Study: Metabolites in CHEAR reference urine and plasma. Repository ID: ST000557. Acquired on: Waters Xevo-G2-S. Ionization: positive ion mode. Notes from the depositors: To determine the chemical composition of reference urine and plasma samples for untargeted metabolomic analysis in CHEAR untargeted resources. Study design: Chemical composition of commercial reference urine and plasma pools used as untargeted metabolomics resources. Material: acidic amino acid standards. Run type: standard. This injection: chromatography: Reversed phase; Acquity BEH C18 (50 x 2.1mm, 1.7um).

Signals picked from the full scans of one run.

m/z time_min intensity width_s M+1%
290.026 0.12 4.8e3 10 -
229.137 0.21 1.2e3 6 -
237.048 0.22 1.5e3 11 -
158.965 0.28 4.6e3 5 -
296.029 0.31 2.8e3 10 -
142.123 0.33 2.5e3 4 -
312.002 0.33 1.2e3 13 -
252.067 0.35 1.4e4 50 -
160.086 0.36 3.2e3 5 -
200.118 0.36 1.7e3 5 -
237.043 0.36 1.5e3 5 -
172.113 0.43 1.5e3 17 -
270.034 0.45 7.0e3 23 -
279.090 0.45 2.3e3 12 17
201.043 0.47 5.0e3 21 8
118.087 0.47 2.6e3 19 -
272.031 0.53 2.5e3 15 -
213.165 0.57 1.2e3 6 -
290.007 0.60 1.5e3 8 -
290.022 0.71 4.9e3 45 -
237.045 0.72 1.7e3 7 -
143.001 0.72 1.3e3 8 -
270.031 0.76 2.4e3 7 -
184.027 0.76 1.2e3 14 -
279.095 0.78 1.5e3 13 -
253.071 0.79 1.7e3 5 -
229.142 0.81 1.5e3 10 -
237.050 0.88 1.3e3 17 -
182.985 0.91 1.4e3 8 -
279.090 0.97 1.9e3 19 -
158.962 0.98 1.5e3 14 -
125.987 1.00 2.1e3 30 -
275.050 1.07 1.2e3 34 -
312.005 1.17 1.3e3 6 -
167.012 1.20 1.4e3 7 -
502.117 1.29 4.3e3 8 -
501.089 1.29 3.8e3 11 -
137.988 1.29 1.4e3 42 -
523.092 1.33 2.7e3 13 -
167.013 1.33 1.6e3 5 -
523.084 1.34 2.5e3 12 -
273.041 1.34 1.4e3 5 -
501.111 1.36 1.7e4 9 -
251.061 1.36 7.3e3 10 -
502.100 1.36 2.5e3 10 -
499.097 1.36 1.6e3 4 -
296.032 1.38 1.9e3 18 -
154.069 1.41 2.3e3 3 -
755.722 1.43 1.6e3 4 -
755.163 1.44 9.1e3 4 -
880.212 1.44 2.6e3 5 82
239.041 1.44 2.5e3 4 -
776.165 1.44 1.6e3 12 -
754.229 1.46 6.7e3 5 -
1005.705 1.46 1.4e3 13 -
879.674 1.46 1.4e3 6 -
765.171 1.48 1.3e3 8 -
755.678 1.50 4.2e3 12 -
1006.220 1.51 4.6e3 8 -
1007.257 1.51 2.7e3 18 36
290.023 1.53 9.3e3 41 16
754.656 1.53 4.8e3 8 -
238.056 1.53 3.6e3 6 -
1005.288 1.53 2.7e3 9 -
629.168 1.53 1.6e3 22 -
757.199 1.53 1.4e3 8 -
1089.925 1.53 1.3e3 17 -
754.693 1.55 1.6e4 14 -
756.181 1.55 8.6e3 29 26
755.142 1.55 4.5e3 11 -
501.120 1.55 3.6e3 9 -
1005.749 1.55 2.5e3 28 57
1006.306 1.55 2.0e3 29 41
755.733 1.55 1.6e3 6 -
259.025 1.55 1.6e3 11 -
1005.243 1.56 9.1e3 18 70
1006.264 1.56 4.7e3 6 -
628.656 1.56 3.1e3 9 -
879.708 1.56 2.7e3 17 -
629.149 1.56 1.9e3 13 -
881.221 1.56 1.6e3 25 -
753.181 1.56 1.5e3 20 -
880.245 1.56 1.3e3 12 -
252.068 1.58 2.3e5 47 -
254.066 1.58 1.5e4 33 11
755.156 1.58 9.1e3 12 -
639.648 1.58 1.4e3 10 -
115.054 1.58 1.3e3 18 -
237.045 1.60 5.8e4 42 14
755.191 1.60 2.2e4 29 -
880.734 1.60 2.1e3 19 -
755.654 1.60 2.0e3 12 -
1173.617 1.60 1.5e3 11 -
628.694 1.60 1.2e3 14 -
503.127 1.62 7.0e3 25 29
880.214 1.62 3.2e3 7 -
756.143 1.62 2.1e3 12 -
1173.556 1.62 1.5e3 5 -
880.683 1.64 1.7e3 6 -
1005.769 1.64 1.7e3 8 -
1172.969 1.64 1.4e3 4 -
154.066 1.65 5.4e3 42 -
755.695 1.65 4.4e3 10 19
755.233 1.65 4.0e3 21 40
1130.758 1.65 1.3e3 9 -
879.725 1.67 2.8e3 18 -
757.193 1.67 1.9e3 9 -
1173.289 1.67 1.6e3 8 48
629.653 1.67 1.5e3 26 -
755.729 1.67 1.4e3 5 114
1005.203 1.69 4.6e3 23 -
880.704 1.69 2.1e3 5 30
312.005 1.69 1.5e3 36 -
765.160 1.69 1.4e3 13 -
501.134 1.69 1.4e3 9 29
296.026 1.69 1.2e3 11 -
754.186 1.70 3.8e4 30 -
765.688 1.70 1.3e3 13 -
128.062 1.70 1.3e3 32 -
1006.232 1.72 4.0e3 8 -
504.124 1.72 1.7e3 19 -
155.070 1.72 1.4e3 23 -
253.071 1.74 3.4e4 44 -
502.115 1.74 1.2e3 36 -
1005.695 1.74 1.2e3 9 125
754.643 1.75 3.1e3 5 -
1007.239 1.79 2.2e3 6 -
501.115 1.82 3.2e3 18 -
765.183 1.82 1.8e3 26 -
754.671 1.84 6.9e3 7 -
1005.724 1.84 1.8e3 9 -
879.736 1.84 1.4e3 11 -
755.184 1.86 1.4e4 13 -
754.146 1.87 8.1e3 11 -
1005.191 1.87 1.2e3 11 -
1007.252 1.87 1.2e3 11 -
236.035 1.89 1.6e3 16 -
1007.234 1.89 1.6e3 8 38
628.663 1.89 1.4e3 13 -
765.169 1.91 2.4e3 10 -
271.043 1.91 1.1e3 10 -
239.043 1.93 2.4e3 10 -
647.606 1.93 1.5e3 18 -
639.649 1.93 1.4e3 19 -
776.129 1.93 1.2e3 7 52
251.059 1.94 5.0e3 21 -
647.625 1.94 1.2e3 16 -
777.174 1.98 1.6e3 13 -
776.195 1.98 1.4e3 19 -
270.035 1.98 1.1e3 13 -
271.034 2.00 1.3e3 7 -
396.574 2.00 1.2e3 7 -
236.074 2.01 1.3e4 6 -
582.103 2.01 1.8e3 7 40
259.034 2.01 1.6e3 13 -
271.048 2.01 1.2e3 5 -
754.211 2.03 3.6e3 8 -
1005.227 2.03 1.9e3 4 -
525.096 2.06 1.6e3 16 -
582.088 2.08 2.2e3 10 -
296.034 2.10 2.2e3 6 -
598.075 2.10 1.4e3 14 -
236.072 2.11 8.1e3 9 -
274.049 2.13 1.8e4 98 -
754.190 2.13 4.9e3 9 -
776.166 2.16 2.6e3 12 -
259.025 2.16 2.3e3 51 -
271.045 2.16 1.7e3 4 -
597.057 2.18 1.2e3 8 -
598.062 2.18 1.2e3 25 -
582.105 2.20 1.6e3 9 -
525.105 2.20 1.6e3 18 -
251.061 2.22 4.1e3 16 -
238.043 2.22 2.0e3 9 -
275.053 2.24 2.6e3 27 -
186.538 2.24 1.8e3 26 -
290.022 2.25 6.1e3 54 -
167.011 2.25 1.4e3 13 -
312.000 2.25 1.1e3 13 -
525.112 2.27 1.2e3 9 -
154.062 2.32 1.5e3 11 -
195.549 2.32 1.2e3 6 -
238.055 2.34 1.3e3 7 -
569.070 2.34 1.2e3 20 -
254.072 2.36 3.1e3 11 -
167.015 2.36 2.1e3 10 -
259.033 2.36 1.4e3 14 -
170.120 2.36 1.3e3 12 -
272.032 2.39 1.2e3 9 -
501.103 2.41 2.9e3 6 -
271.036 2.41 1.8e3 7 -
582.098 2.41 1.5e3 30 -
118.086 2.41 1.4e3 46 -
259.019 2.41 1.2e3 10 -
238.050 2.42 1.9e3 11 -
271.041 2.44 1.9e3 29 -
754.182 2.46 1.4e3 7 -
275.054 2.47 2.1e3 14 23
525.095 2.47 1.5e3 16 -
118.092 2.47 1.2e3 5 -
158.962 2.47 1.2e3 26 -
296.032 2.53 3.5e3 26 -
254.076 2.53 1.8e3 10 -
270.033 2.55 3.0e3 52 -
259.030 2.55 1.4e3 8 -
195.542 2.55 1.3e3 4 -
271.033 2.60 1.5e3 10 -
272.029 2.60 1.2e3 10 -
525.106 2.65 1.5e3 7 -
253.071 2.66 8.4e3 17 -
501.111 2.66 3.9e3 59 -
254.066 2.68 3.6e3 12 -
186.539 2.72 2.0e3 10 -
280.060 2.77 2.1e3 13 -
259.021 2.77 1.2e3 9 -
137.993 2.78 1.6e3 10 -
275.052 2.80 1.6e3 7 -
312.004 2.80 1.5e3 56 -
102.034 2.82 1.8e3 13 -
279.086 2.82 1.5e3 16 -
501.081 2.82 1.2e3 12 -
238.050 2.87 1.1e3 24 -
290.038 2.89 1.5e3 6 -
118.084 2.92 1.2e3 14 -
501.129 2.94 1.3e3 19 -
259.026 2.96 1.5e3 10 -
279.094 3.01 1.8e3 16 -
229.142 3.01 1.4e3 9 -
272.030 3.01 1.2e3 18 -
271.040 3.02 1.2e3 12 -
275.052 3.04 1.7e3 18 -
259.022 3.08 1.4e3 7 23
393.212 3.09 2.6e3 3 -
270.034 3.11 2.5e3 13 -
290.027 3.18 4.4e3 7 -
296.031 3.20 4.1e3 40 -
229.138 3.32 1.8e3 8 -
432.279 3.33 1.5e3 7 -
254.071 3.35 1.7e3 14 -
254.061 3.38 1.3e3 16 -
253.072 3.42 4.2e3 12 -
253.063 3.44 2.2e3 10 -
118.087 3.44 1.4e3 36 -
296.014 3.44 1.1e3 7 -
229.140 3.47 1.8e3 5 -
259.029 3.47 1.2e3 16 -
158.961 3.49 1.9e3 14 -
296.033 3.54 3.8e3 9 18
182.984 3.54 1.7e3 31 -
275.054 3.56 1.5e3 18 -
118.085 3.56 1.2e3 8 -
296.027 3.61 2.7e3 17 -
158.963 3.61 2.4e3 14 13
275.043 3.61 1.1e3 6 -
228.569 3.64 3.4e3 6 21
182.981 3.64 1.5e3 11 -
118.087 3.64 1.4e3 13 -
456.118 3.66 3.5e3 7 -
456.139 3.66 1.3e3 10 -
366.109 3.68 1.8e4 7 -
501.116 3.68 1.3e3 5 -
410.072 3.68 1.2e3 6 -
388.095 3.69 5.0e3 5 -
312.007 3.75 1.4e3 7 -
237.054 3.77 2.3e3 8 -
254.065 3.78 1.6e3 14 -
137.991 3.80 2.8e3 6 -
312.003 3.82 1.2e3 6 -
501.112 3.87 2.1e3 12 -
296.031 3.88 3.3e3 31 -
158.960 3.88 2.1e3 10 -
137.988 3.90 3.4e3 26 8
167.013 3.95 4.9e3 74 -
229.142 3.95 2.7e3 24 -
182.985 3.97 2.1e3 28 -
270.033 3.97 2.1e3 21 -
118.088 3.97 1.4e3 9 -
296.026 4.00 2.5e3 9 -
251.084 4.04 2.2e5 5 -
236.061 4.04 2.8e4 3 12
253.080 4.04 1.4e4 7 7
250.075 4.04 6.7e3 7 -
171.092 4.04 2.6e3 4 -
157.078 4.04 2.3e3 9 -
499.139 4.04 2.1e3 5 -
376.059 4.04 1.3e3 6 -
290.022 4.06 4.9e3 52 -
500.127 4.06 1.6e3 5 -
409.149 4.16 4.4e4 7 16
392.125 4.16 1.2e4 4 16
431.132 4.16 1.1e4 5 -
183.578 4.16 2.4e3 7 -
453.120 4.16 1.5e3 5 -
118.085 4.16 1.3e3 8 -
359.070 4.18 1.0e4 12 15
253.069 4.18 3.9e3 11 -
339.098 4.19 5.5e4 5 -
341.094 4.19 3.0e3 5 -
361.061 4.19 1.3e3 12 -
290.028 4.21 4.4e3 11 14
270.033 4.23 2.2e3 10 -
399.100 4.24 1.5e4 5 -
421.085 4.24 4.2e3 7 17
237.045 4.26 4.9e3 40 10
421.080 4.26 3.6e3 4 -
182.987 4.30 1.7e3 9 -
290.022 4.31 4.5e3 9 -
359.051 4.31 1.4e3 6 -
167.012 4.37 4.9e3 10 -
102.035 4.37 3.9e3 13 -
229.140 4.37 2.2e3 8 -
399.101 4.42 1.4e4 5 25
290.027 4.42 3.6e3 7 -
253.070 4.42 3.6e3 5 -
365.113 4.44 1.1e5 4 19
381.108 4.44 1.8e4 5 -
367.093 4.44 1.7e4 6 -
421.084 4.44 3.2e3 6 -
364.102 4.44 2.1e3 4 -
409.066 4.44 1.3e3 7 -
154.065 4.44 1.3e3 8 -
387.094 4.45 1.1e4 6 -
367.129 4.45 2.6e3 9 -
409.089 4.45 1.3e3 6 -
403.067 4.45 1.2e3 4 -
167.013 4.50 5.5e3 28 -
253.072 4.50 4.1e3 19 -
296.030 4.55 4.1e3 6 -
194.120 4.59 1.1e3 6 -
254.063 4.60 1.4e3 15 -
290.024 4.62 4.3e3 30 -
137.988 4.64 3.3e3 71 -
102.034 4.68 4.1e3 22 -
122.549 4.68 1.3e3 5 -
353.112 4.69 6.0e4 4 -
309.088 4.71 1.1e5 4 12
157.089 4.71 1.6e3 8 -
331.062 4.71 1.3e3 5 -
118.087 4.73 2.0e3 49 -
353.054 4.74 1.2e3 5 -
395.123 4.76 3.7e4 4 -
348.099 4.78 3.0e3 8 -
274.034 4.78 2.3e3 7 -
229.140 4.81 2.3e3 13 -
182.991 4.81 1.3e3 7 -
158.961 4.83 2.5e3 27 -
275.049 4.83 1.3e3 9 -
415.128 4.86 1.2e5 5 -
437.110 4.86 1.2e4 4 -
154.065 4.90 1.4e3 6 -
323.104 4.91 1.6e5 4 18
279.099 4.91 1.9e3 11 -
128.062 4.91 1.5e3 11 -
308.084 4.93 1.6e3 10 -
274.036 4.96 3.2e3 5 -
229.143 4.96 2.1e3 9 -
501.113 4.96 1.4e3 19 -
323.103 5.00 1.5e5 4 -
325.103 5.00 8.2e3 5 -
345.084 5.00 4.8e3 5 -
325.082 5.00 2.2e3 9 -
157.089 5.00 1.8e3 10 -
251.084 5.00 1.3e3 7 -
270.034 5.05 2.2e3 30 -
182.992 5.05 1.2e3 6 -
229.137 5.09 1.7e3 11 -
158.956 5.10 1.6e3 5 -
237.044 5.12 5.2e3 45 -
501.100 5.12 1.4e3 11 -
186.958 5.12 1.2e3 16 -
274.049 5.14 1.1e4 55 -
253.070 5.14 4.6e3 26 -
254.063 5.14 1.6e3 20 -
296.030 5.16 5.6e3 37 -
139.992 5.16 1.4e3 8 -
370.114 5.16 1.4e3 4 -
178.121 5.16 1.3e3 22 -
296.048 5.16 1.3e3 17 -
194.114 5.16 1.1e3 13 -
229.140 5.17 2.3e3 12 -
172.115 5.17 1.3e3 13 -
372.062 5.17 1.3e3 11 -
186.543 5.17 1.1e3 9 -
275.052 5.19 1.7e3 13 -
337.119 5.24 2.8e5 4 19
443.057 5.24 1.4e3 3 -
336.104 5.24 1.3e3 4 -
674.239 5.26 1.5e3 6 -
717.194 5.26 1.4e3 7 -
382.179 5.26 1.1e3 6 -
122.548 5.30 2.1e3 5 -
157.084 5.31 2.0e3 9 -
501.115 5.31 1.7e3 9 -
323.104 5.33 2.4e5 4 18
337.119 5.33 1.9e5 4 17
345.085 5.33 2.4e4 4 -
322.097 5.33 7.3e3 8 -
157.090 5.33 3.7e3 5 -
290.020 5.33 3.5e3 6 -
168.082 5.33 3.2e3 7 -
